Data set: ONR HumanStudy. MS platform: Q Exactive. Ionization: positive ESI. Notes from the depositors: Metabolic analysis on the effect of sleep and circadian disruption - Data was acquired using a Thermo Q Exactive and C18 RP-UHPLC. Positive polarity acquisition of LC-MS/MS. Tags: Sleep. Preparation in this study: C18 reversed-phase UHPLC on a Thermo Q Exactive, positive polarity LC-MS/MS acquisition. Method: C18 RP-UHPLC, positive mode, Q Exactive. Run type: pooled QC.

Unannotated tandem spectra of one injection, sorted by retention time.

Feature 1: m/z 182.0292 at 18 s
MZ = [72.9372, 90.9476, 113.9637, 116.9661, 130.9820, 131.9742, 141.9586, 144.9974, 156.9974, 159.0130, 159.9689, 160.0133, 161.0091]
i = [9, 6, 88, 12, 16, 40, 18, 12, 6, 100, 23, 11, 4]

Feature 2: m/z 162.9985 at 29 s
MZ = [69.0343, 80.9451, 81.0343, 83.0499, 84.9597, 85.0289, 99.0441, 100.0253, 102.9702, 116.9661, 117.0559, 120.9821, 128.9507, 135.0094, 138.9877, 139.9823, 140.9844, 141.9803, 143.9984, 146.0814, 146.9632]
i = [9, 12, 4, 5, 52, 4, 12, 7, 12, 43, 13, 7, 10, 7, 4, 100, 12, 6, 7, 9, 6]

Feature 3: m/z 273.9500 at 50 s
MZ = [50.9961, 84.9605, 93.0059, 186.9233, 204.9343, 211.9300, 214.9191, 229.9381, 232.9274, 233.9169, 234.9516, 242.9228, 250.9386, 257.9692]
i = [5, 31, 8, 10, 18, 36, 8, 16, 83, 9, 100, 13, 64, 11]

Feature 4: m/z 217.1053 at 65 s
MZ = [172.9531, 176.9328, 176.9717, 193.9476, 194.9185, 194.9437, 195.9435, 200.1281, 212.9572, 217.1048]
i = [10, 6, 10, 8, 4, 100, 13, 20, 8, 19]

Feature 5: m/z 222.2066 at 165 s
MZ = [113.9637, 114.9492, 131.9757, 132.9603, 137.9651, 141.9587, 155.9746, 156.9825, 158.9734, 159.9477, 159.9688, 174.9954, 176.9808, 177.9561, 194.9939, 199.9968, 200.9726, 201.0000]
i = [39, 4, 13, 4, 9, 37, 69, 24, 5, 6, 42, 16, 93, 49, 18, 100, 64, 5]

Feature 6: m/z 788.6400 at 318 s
MZ = [86.0964, 124.9999, 184.0734, 185.0770]
i = [11, 5, 100, 11]

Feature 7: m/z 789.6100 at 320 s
MZ = [86.0965, 125.0000, 184.0735, 185.0770, 186.0779]
i = [12, 5, 100, 16, 5]

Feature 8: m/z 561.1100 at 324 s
MZ = [60.0457, 89.0606, 118.9303, 133.0876, 138.9371, 171.1741, 175.8157, 184.0757, 208.8244, 286.1908, 341.2389, 525.3729, 526.4730, 561.1101]
i = [4, 6, 4, 6, 4, 5, 4, 10, 4, 4, 4, 5, 5, 100]

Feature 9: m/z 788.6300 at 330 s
MZ = [86.0964, 124.9999, 184.0734, 185.0769]
i = [11, 5, 100, 10]

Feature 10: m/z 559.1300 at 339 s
MZ = [73.0476, 91.0573, 93.0550, 223.0647, 224.0692, 225.0652, 227.0419, 227.0617, 287.0123, 288.0111, 301.0661, 302.0626, 303.0636, 356.0746, 357.0678, 358.0750, 359.0659, 360.0698, 374.1066, 375.1019, 447.3510, 559.1313]
i = [7, 18, 6, 4, 2, 8, 3, 3, 6, 2, 6, 2, 2, 2, 11, 7, 11, 3, 3, 3, 2, 100]

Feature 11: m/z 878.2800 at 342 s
MZ = [184.0735, 237.0791, 238.0799, 239.0801, 311.0970]
i = [19, 100, 18, 4, 4]

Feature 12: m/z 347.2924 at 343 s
MZ = [57.0706, 90.9772, 112.1381, 227.2604, 245.7392, 302.2491, 303.2334, 347.2919]
i = [2, 2, 2, 2, 2, 2, 3, 100]

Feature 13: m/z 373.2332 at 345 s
MZ = [73.0470, 90.9766, 91.0573, 92.0570, 92.0620, 93.0542, 270.9796, 285.0110, 286.0134, 287.0066, 288.0106, 301.0623, 327.1934, 327.2258, 328.2337, 357.0745, 358.0735, 373.2383]
i = [19, 49, 100, 5, 5, 26, 13, 6, 6, 36, 6, 5, 5, 34, 5, 17, 5, 15]

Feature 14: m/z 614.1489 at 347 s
MZ = [73.0471, 87.0449, 91.0574, 107.9672, 149.0468, 167.0555, 168.0576, 223.0669, 225.0449, 226.0468, 285.0103, 299.0618, 344.9797, 355.0758, 356.0750, 357.0724, 359.0354, 360.0345, 361.0323, 419.0016, 454.0096, 475.0114]
i = [30, 17, 100, 5, 15, 61, 6, 16, 7, 5, 12, 29, 6, 23, 12, 4, 36, 5, 4, 7, 4, 17]

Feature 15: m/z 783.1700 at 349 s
MZ = [86.0965, 95.0860, 146.9817, 184.0734]
i = [26, 4, 58, 100]

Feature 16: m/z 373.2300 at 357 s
MZ = [90.9766, 91.0579, 158.9662, 327.2260, 328.2316]
i = [100, 5, 6, 61, 5]

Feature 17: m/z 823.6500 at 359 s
MZ = [86.0963, 146.9816, 184.0733, 185.0791, 640.6107]
i = [30, 27, 100, 4, 6]

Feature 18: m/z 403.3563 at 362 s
MZ = [64.9779, 90.9766, 158.9638, 226.9518, 403.3556]
i = [4, 90, 56, 19, 100]

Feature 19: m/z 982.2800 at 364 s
MZ = [59.0608, 60.0565, 60.0642, 73.0477, 91.0572, 167.0578, 184.0756, 223.0667, 225.0459, 285.0079, 299.0609, 300.0628, 301.0612, 355.0702, 356.0750, 359.0355, 360.0326, 371.1054, 429.0928, 465.4259, 881.6956, 938.2081]
i = [100, 21, 6, 20, 85, 22, 8, 8, 17, 37, 48, 5, 6, 57, 7, 25, 6, 9, 6, 5, 6, 5]

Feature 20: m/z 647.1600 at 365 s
MZ = [90.9771, 91.0581, 225.0643, 230.0859, 237.0815, 239.0785, 264.2707, 357.0720, 358.0756, 359.0287, 374.0587, 513.9609, 608.8267, 647.1640]
i = [8, 14, 8, 6, 11, 11, 8, 13, 8, 7, 7, 7, 7, 100]

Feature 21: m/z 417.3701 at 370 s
MZ = [64.0389, 71.0860, 80.9482, 87.0446, 90.9774, 232.9864, 261.8377, 412.6974, 417.3707]
i = [4, 5, 8, 7, 11, 5, 6, 6, 100]

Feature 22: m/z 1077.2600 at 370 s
MZ = [73.0470, 91.0573, 149.0462, 167.0578, 169.0540, 223.0666, 225.0451, 285.0132, 286.0117, 287.0116, 299.0661, 300.0667, 301.0640, 355.0768, 356.0779, 357.0712, 358.0723, 359.0312, 360.0349, 361.0320, 430.0964, 431.0915]
i = [30, 100, 6, 21, 6, 5, 14, 17, 13, 16, 38, 20, 20, 24, 18, 26, 9, 9, 8, 22, 5, 5]

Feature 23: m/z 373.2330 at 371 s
MZ = [90.9765, 158.9658, 327.2262, 328.2345, 373.2348]
i = [100, 5, 69, 12, 28]

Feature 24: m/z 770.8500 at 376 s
MZ = [86.0970, 90.9766, 158.9662, 184.0760, 197.9215, 225.8477, 226.9509, 294.9406, 362.9294, 490.9753, 498.1694, 612.9365]
i = [7, 46, 46, 100, 4, 4, 71, 7, 5, 4, 5, 5]

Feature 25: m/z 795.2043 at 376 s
MZ = [57.0706, 73.0291, 86.0972, 125.0006, 146.9834, 184.0736]
i = [5, 5, 21, 6, 14, 100]

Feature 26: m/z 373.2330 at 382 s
MZ = [90.9765, 327.2262, 328.2363]
i = [100, 71, 15]

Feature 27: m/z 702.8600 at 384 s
MZ = [90.9765, 158.9641, 226.9513, 294.9427, 362.9320]
i = [63, 60, 100, 11, 12]

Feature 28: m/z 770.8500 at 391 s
MZ = [90.9765, 158.9662, 184.0760, 226.9512, 294.9393, 362.9303]
i = [42, 43, 52, 100, 7, 6]

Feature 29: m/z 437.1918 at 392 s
MZ = [72.8756, 79.9333, 83.0317, 90.9773, 94.9639, 95.0861, 110.1454, 158.9654, 246.9566, 371.2197, 396.4273, 417.3633, 437.1926]
i = [6, 6, 7, 34, 6, 6, 6, 9, 6, 7, 11, 7, 100]

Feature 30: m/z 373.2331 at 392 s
MZ = [90.9765, 158.9658, 170.9660, 327.2269, 328.2354]
i = [100, 6, 5, 67, 13]

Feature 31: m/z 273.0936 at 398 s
MZ = [87.0447, 90.9773, 150.1041, 207.0775, 233.0784, 254.2504, 273.0936]
i = [2, 2, 2, 1, 1, 1, 100]

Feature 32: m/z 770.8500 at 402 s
MZ = [90.9766, 158.9640, 184.0732, 223.0664, 226.9314, 226.9514, 294.9417, 355.0742, 362.9326]
i = [50, 51, 31, 4, 5, 100, 4, 5, 15]

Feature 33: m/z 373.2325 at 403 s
MZ = [90.9766, 170.9660, 327.1923, 327.2261, 328.2352, 373.2376]
i = [100, 5, 7, 89, 22, 25]

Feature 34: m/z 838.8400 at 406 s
MZ = [86.0970, 87.0447, 90.9765, 158.9639, 184.0733, 226.9512, 294.9409, 362.9316, 430.9182]
i = [4, 7, 51, 51, 40, 100, 5, 13, 5]

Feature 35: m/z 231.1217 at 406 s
MZ = [87.0440, 90.9766, 163.0000, 172.0966, 184.8913, 231.1245]
i = [100, 10, 12, 51, 5, 18]

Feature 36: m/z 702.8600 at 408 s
MZ = [90.9766, 158.9639, 226.9313, 226.9513, 294.9430, 362.9256]
i = [55, 61, 5, 100, 8, 10]

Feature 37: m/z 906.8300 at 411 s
MZ = [90.9765, 158.9641, 184.0756, 226.9511, 294.9421, 334.3152, 362.9321, 396.9731, 430.9208, 490.7930]
i = [47, 61, 5, 100, 5, 4, 23, 5, 16, 5]

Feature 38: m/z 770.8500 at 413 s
MZ = [90.9765, 158.9640, 184.0735, 226.9312, 226.9512, 294.9409, 362.9263]
i = [43, 54, 30, 5, 100, 4, 15]

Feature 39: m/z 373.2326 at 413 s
MZ = [90.9765, 327.2263, 328.2351, 373.2351]
i = [100, 81, 18, 21]

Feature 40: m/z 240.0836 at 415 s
MZ = [64.9777, 69.0706, 86.0608, 87.0440, 90.9765, 158.0807, 158.9638, 172.0967, 173.1023, 198.2244, 240.0872]
i = [36, 4, 4, 41, 17, 13, 100, 56, 6, 4, 5]

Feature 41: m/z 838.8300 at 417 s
MZ = [86.0970, 87.0445, 90.9765, 158.9639, 184.0734, 226.9306, 226.9512, 294.9428, 362.9316, 430.9203]
i = [4, 5, 48, 57, 37, 5, 100, 11, 16, 11]

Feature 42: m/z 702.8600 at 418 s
MZ = [90.9765, 158.9639, 226.9310, 226.9512, 227.9577, 294.9426, 362.9254]
i = [63, 66, 5, 100, 5, 8, 11]

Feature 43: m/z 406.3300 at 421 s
MZ = [90.9769, 120.0625, 135.0027, 154.8015, 184.0757, 184.8910, 203.0664, 271.1053, 360.3235, 361.2805, 361.3291, 406.3290]
i = [13, 9, 55, 8, 32, 12, 11, 8, 100, 7, 15, 91]

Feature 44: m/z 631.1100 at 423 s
MZ = [69.0706, 90.9247, 90.9766, 158.9652, 161.8849, 183.2323, 254.1387, 264.2706, 413.3819, 434.1242, 485.3116, 612.6194, 613.6191, 614.6274, 631.1123]
i = [9, 7, 56, 15, 7, 8, 9, 8, 8, 8, 45, 11, 10, 13, 100]

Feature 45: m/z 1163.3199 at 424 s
MZ = [73.0476, 91.0572, 149.0460, 167.0549, 225.0448, 237.0791, 238.0791, 239.0772, 239.0989, 285.0134, 287.0083, 299.0614, 300.0658, 301.0638, 355.0690, 356.0728, 357.0687, 359.0345, 360.0322, 373.1059, 429.0958, 431.0905]
i = [25, 100, 7, 27, 9, 62, 30, 8, 10, 31, 7, 36, 20, 16, 36, 30, 31, 18, 7, 5, 6, 6]

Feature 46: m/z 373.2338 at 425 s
MZ = [90.9766, 327.2262, 328.2357, 373.2381]
i = [100, 76, 19, 18]

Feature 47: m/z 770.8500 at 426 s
MZ = [90.9765, 158.9638, 184.0735, 226.9308, 226.9512, 294.9392, 362.9264]
i = [55, 59, 23, 6, 100, 5, 16]

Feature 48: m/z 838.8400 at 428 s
MZ = [90.9764, 158.9640, 184.0733, 226.9514, 294.9411, 362.9318, 430.9217]
i = [53, 62, 30, 100, 6, 14, 6]

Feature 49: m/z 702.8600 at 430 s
MZ = [90.9765, 158.9639, 226.9313, 226.9513, 227.9585, 294.9386, 362.9275]
i = [71, 66, 5, 100, 6, 11, 9]

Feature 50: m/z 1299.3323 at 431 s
MZ = [73.0470, 91.0573, 93.0542, 167.0553, 223.0660, 225.0463, 285.0088, 286.0130, 287.0113, 288.0112, 299.0601, 300.0606, 301.0580, 355.0688, 356.0703, 357.0669, 358.0749, 359.0293, 360.0283, 361.0267, 431.0935, 447.3548]
i = [20, 100, 12, 21, 7, 11, 23, 9, 13, 7, 26, 19, 17, 31, 19, 22, 9, 16, 14, 14, 7, 7]

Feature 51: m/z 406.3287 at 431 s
MZ = [71.9049, 135.0027, 162.9997, 169.0891, 184.0758, 184.8910, 203.0675, 256.7964, 271.1336, 360.3241, 361.3309, 406.3302]
i = [6, 62, 7, 8, 29, 11, 12, 7, 7, 82, 30, 100]

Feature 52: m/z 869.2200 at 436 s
MZ = [68.9206, 80.8930, 90.9774, 91.0581, 93.0551, 120.0420, 158.9637, 226.9515, 237.0825, 239.0781, 240.0760, 335.3444, 349.4073, 356.0733, 357.0739, 361.0326, 362.9301, 615.7241, 739.3773, 822.9965]
i = [6, 6, 47, 45, 7, 7, 67, 100, 9, 11, 7, 8, 8, 8, 13, 8, 13, 8, 8, 8]

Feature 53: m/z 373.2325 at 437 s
MZ = [90.9765, 325.1235, 327.2265, 328.2350]
i = [100, 4, 92, 21]

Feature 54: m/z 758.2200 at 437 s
MZ = [73.0470, 91.0573, 149.0448, 167.0553, 184.0734, 221.0876, 225.0431, 226.0467, 239.0946, 240.1006, 281.0495, 285.0097, 299.0607, 300.0615, 301.0581, 344.9839, 355.0696, 359.0281, 360.0286, 415.0378, 416.0450, 429.0961]
i = [24, 64, 21, 57, 36, 5, 20, 5, 32, 6, 11, 10, 100, 25, 9, 9, 12, 32, 11, 10, 6, 6]

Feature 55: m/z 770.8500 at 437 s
MZ = [90.9765, 158.9639, 184.0733, 226.9310, 226.9513, 294.9423, 362.9267]
i = [59, 62, 21, 5, 100, 7, 13]

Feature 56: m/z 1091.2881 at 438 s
MZ = [73.0473, 91.0573, 93.0546, 151.9297, 167.0578, 213.0326, 225.0452, 237.0830, 238.0822, 239.0778, 285.0113, 287.0106, 299.0658, 300.0645, 301.0616, 356.0753, 357.0717, 361.0300, 605.3074, 699.4524, 742.0278, 823.9319]
i = [18, 100, 13, 7, 28, 7, 10, 35, 13, 8, 13, 12, 32, 13, 11, 13, 20, 14, 8, 7, 7, 9]

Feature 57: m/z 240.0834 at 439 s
MZ = [64.9777, 87.0440, 90.9765, 158.0811, 158.9639, 172.0967, 173.1023]
i = [36, 28, 20, 9, 100, 41, 4]

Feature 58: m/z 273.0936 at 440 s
MZ = [57.0707, 62.9824, 87.0447, 90.9773, 106.0870, 118.9724, 150.1035, 206.9888, 233.0786, 234.2187, 254.2520, 273.0938]
i = [1, 1, 1, 2, 1, 1, 2, 1, 1, 1, 1, 100]

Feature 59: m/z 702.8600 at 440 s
MZ = [90.9766, 158.9640, 226.9312, 226.9513, 227.9579, 294.9431, 362.9259]
i = [63, 53, 5, 100, 4, 8, 9]

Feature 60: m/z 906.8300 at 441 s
MZ = [90.9764, 158.9639, 226.9514, 294.9424, 362.9322, 430.9189]
i = [30, 54, 100, 4, 19, 8]
